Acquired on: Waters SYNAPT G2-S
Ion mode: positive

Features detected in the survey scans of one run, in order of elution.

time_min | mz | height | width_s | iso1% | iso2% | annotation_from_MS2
9.85 | 136.9407 | 1.1e5 | 17 | - | - |
9.85 | 332.8936 | 6.6e4 | 17 | - | - |
9.85 | 234.9172 | 6.4e4 | 12 | - | - |
9.85 | 200.0685 | 4.6e4 | 12 | - | - |
9.85 | 372.8288 | 4.4e4 | 17 | - | - |
9.85 | 666.7596 | 2.7e4 | 17 | - | - |
9.85 | 470.8055 | 2.7e4 | 17 | - | - |
9.85 | 804.6707 | 2.4e4 | 17 | - | - |
9.85 | 568.7828 | 2.1e4 | 17 | - | - |
9.85 | 412.7637 | 1.9e4 | 26 | - | - |
9.85 | 806.6694 | 1.8e4 | 12 | 20 | - |
9.85 | 334.8921 | 1.7e4 | 12 | - | - |
9.85 | 608.7172 | 1.6e4 | 17 | - | - |
9.85 | 668.7579 | 1.5e4 | 12 | 18 | - |
9.85 | 510.7399 | 1.4e4 | 17 | - | - |
9.85 | 374.8268 | 1.4e4 | 17 | - | - |
9.85 | 138.9388 | 1.3e4 | 12 | - | - |
9.85 | 330.8183 | 1.2e4 | 21 | - | - |
9.85 | 236.9153 | 1.2e4 | 12 | - | - |
9.85 | 706.6939 | 1.2e4 | 17 | 30 | 80 |
9.85 | 766.7317 | 1.2e4 | 16 | - | - |
9.85 | 290.8833 | 1.2e4 | 17 | - | - |
9.85 | 180.8719 | 1.2e4 | 29 | - | - |
9.85 | 472.8036 | 1.2e4 | 12 | - | - |
9.85 | 570.7802 | 1.2e4 | 16 | - | - |
9.85 | 486.8367 | 1.1e4 | 12 | - | - |
9.85 | 428.7953 | 9.8e3 | 17 | - | - |
9.85 | 624.7493 | 9.7e3 | 17 | - | - |
9.85 | 610.7154 | 9.0e3 | 17 | - | - |
9.85 | 526.7715 | 8.9e3 | 17 | - | - |
9.85 | 414.7618 | 8.6e3 | 26 | - | - |
9.85 | 762.6594 | 8.6e3 | 17 | - | - |
9.85 | 746.6281 | 8.4e3 | 17 | 43 | 91 |
9.85 | 140.9952 | 7.7e3 | 12 | - | - |
9.85 | 844.6064 | 7.5e3 | 17 | 54 | 82 |
9.85 | 512.7385 | 7.2e3 | 17 | - | - |
9.85 | 764.6575 | 7.2e3 | 17 | - | - |
9.91 | 314.7872 | 2.1e4 | 33 | - | - |
9.91 | 132.0774 | 1.1e4 | 17 | - | - |
9.91 | 370.7532 | 1.1e4 | 33 | - | - |
9.91 | 566.7063 | 8.9e3 | 26 | - | - |
9.91 | 316.7856 | 8.2e3 | 33 | - | - |
9.91 | 468.7300 | 7.2e3 | 38 | - | - |
9.99 | 452.6985 | 1.7e4 | 33 | - | - |
9.99 | 454.6971 | 7.8e3 | 33 | - | - |
9.99 | 590.6103 | 7.2e3 | 21 | - | - |
10.05 | 162.1128 | 3.5e5 | 24 | 6 | 1 |
10.05 | 103.0394 | 2.6e4 | 24 | - | - |
10.05 | 189.1236 | 1.5e4 | 12 | - | - |
10.05 | 350.0145 | 9.2e3 | 12 | - | - |
10.05 | 102.0918 | 7.4e3 | 29 | - | - |
10.13 | 190.1440 | 1.6e4 | 17 | - | - |
10.19 | 304.1754 | 3.8e5 | 12 | 13 | - |
10.19 | 348.0702 | 8.9e4 | 17 | - | - |
10.19 | 783.3744 | 1.9e4 | 12 | - | - |
10.28 | 236.0799 | 3.1e5 | 21 | 8 | - |
10.28 | 745.4184 | 1.5e5 | 16 | - | - |
10.28 | 149.0117 | 6.2e4 | 21 | - | - |
10.28 | 168.0771 | 1.9e4 | 12 | - | - |
10.34 | 136.0624 | 1.1e5 | 17 | 6 | - |
10.34 | 250.0746 | 7.2e4 | 12 | - | - |
10.34 | 134.0276 | 5.1e4 | 12 | - | - |
10.34 | 130.0505 | 4.8e4 | 17 | 5 | - |
10.34 | 386.1310 | 4.6e4 | 12 | - | - |
10.34 | 422.1053 | 4.5e4 | 17 | 11 | - |
10.34 | 429.0843 | 1.9e4 | 21 | - | - |
10.34 | 246.1814 | 7.3e3 | 38 | - | - |
10.40 | 588.1897 | 1.3e5 | 12 | 23 | 11 |
10.40 | 229.1549 | 2.9e4 | 16 | 13 | - |
10.40 | 459.1471 | 1.2e4 | 12 | - | - |
10.40 | 360.2034 | 9.4e3 | 29 | - | - |
10.48 | 161.0926 | 3.1e5 | 14 | - | - |
10.48 | 244.0753 | 4.6e4 | 17 | - | - |
10.48 | 273.1080 | 4.4e4 | 14 | - | - |
10.48 | 231.1705 | 1.1e4 | 17 | - | - |
10.48 | 203.1392 | 8.1e3 | 17 | - | - |
10.54 | 146.1181 | 1.5e5 | 12 | - | - |
10.54 | 332.1702 | 1.4e5 | 17 | - | - |
10.54 | 110.0719 | 6.3e4 | 22 | - | - |
10.54 | 156.0772 | 3.1e4 | 22 | - | - | C6H9N3O2 [M+H]+
10.54 | 347.0848 | 2.3e4 | 17 | - | - |
10.54 | 104.1077 | 2.2e4 | 17 | - | - |
10.54 | 296.0656 | 1.7e4 | 14 | - | - |
10.54 | 560.2158 | 9.3e3 | 17 | - | - |
10.54 | 598.1725 | 8.9e3 | 21 | - | - |
10.62 | 290.1600 | 3.2e6 | 17 | 12 | - |
10.62 | 369.2494 | 2.1e4 | 38 | 21 | - |
10.62 | 350.0836 | 1.7e4 | 22 | - | - |
10.62 | 216.0869 | 1.1e4 | 22 | - | - |
10.62 | 268.0515 | 1.0e4 | 21 | - | - |
10.62 | 144.1025 | 7.0e3 | 17 | - | - |
10.69 | 176.1286 | 2.8e4 | 26 | - | - |
10.69 | 458.1150 | 9.2e3 | 9 | - | - |
10.69 | 526.0378 | 7.9e3 | 14 | - | - |
10.77 | 160.1338 | 1.1e6 | 12 | 7 | - |
10.77 | 276.1441 | 8.2e5 | 12 | - | - |
10.77 | 334.1857 | 2.0e5 | 12 | - | - |
10.77 | 101.0603 | 1.1e5 | 12 | - | - |
10.77 | 288.2277 | 1.3e4 | 12 | - | - |
10.77 | 758.2197 | 1.1e4 | 59 | 69 | 61 |
